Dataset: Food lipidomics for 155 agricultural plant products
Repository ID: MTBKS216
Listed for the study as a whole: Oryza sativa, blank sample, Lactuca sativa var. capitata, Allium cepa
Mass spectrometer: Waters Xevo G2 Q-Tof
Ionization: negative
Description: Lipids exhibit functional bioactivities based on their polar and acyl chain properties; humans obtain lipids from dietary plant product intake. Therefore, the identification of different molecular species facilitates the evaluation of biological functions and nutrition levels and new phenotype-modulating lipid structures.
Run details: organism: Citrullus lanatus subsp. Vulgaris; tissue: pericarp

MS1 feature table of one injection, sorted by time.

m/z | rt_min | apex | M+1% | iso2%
100.932 | 11.07 | 5.3e2 | - | -
187.941 | 11.07 | 1.9e2 | - | -
299.204 | 11.07 | 5.5e2 | - | -
100.935 | 11.07 | 5.1e2 | - | -
322.717 | 11.07 | 3.5e2 | - | -
106.041 | 11.07 | 2.6e2 | - | -
318.722 | 11.07 | 1.7e2 | - | -
221.848 | 11.08 | 2.4e2 | - | -
671.468 | 11.08 | 3.1e2 | - | -
122.035 | 11.08 | 2.5e2 | - | -
199.812 | 11.08 | 2.0e2 | - | -
110.045 | 11.09 | 1.9e2 | - | -
195.810 | 11.09 | 4.3e2 | - | -
142.881 | 11.09 | 3.8e2 | - | -
324.717 | 11.10 | 2.4e2 | - | -
124.054 | 11.10 | 2.2e2 | - | -
123.063 | 11.10 | 1.7e2 | - | -
671.458 | 11.10 | 3.5e2 | - | -
136.050 | 11.10 | 2.1e2 | - | -
121.038 | 11.11 | 2.3e2 | - | -
494.106 | 11.11 | 3.4e2 | - | -
485.272 | 11.11 | 2.6e2 | - | -
123.053 | 11.11 | 1.8e2 | - | -
100.933 | 11.12 | 4.1e2 | - | -
180.857 | 11.12 | 2.5e2 | - | -
243.895 | 11.13 | 2.2e2 | - | -
320.717 | 11.13 | 4.8e2 | - | -
669.452 | 11.13 | 2.9e2 | - | -
221.842 | 11.14 | 3.2e2 | - | -
121.042 | 11.14 | 1.8e2 | - | -
231.936 | 11.15 | 2.3e2 | - | -
127.053 | 11.15 | 1.7e2 | - | -
671.472 | 11.16 | 3.5e2 | - | -
190.893 | 11.16 | 1.9e2 | - | -
695.461 | 11.17 | 4.2e2 | 22 | -
101.937 | 11.17 | 2.3e2 | - | -
145.050 | 11.17 | 2.0e2 | - | -
299.204 | 11.17 | 5.6e2 | - | -
432.628 | 11.18 | 1.8e2 | - | -
144.882 | 11.19 | 5.9e2 | - | -
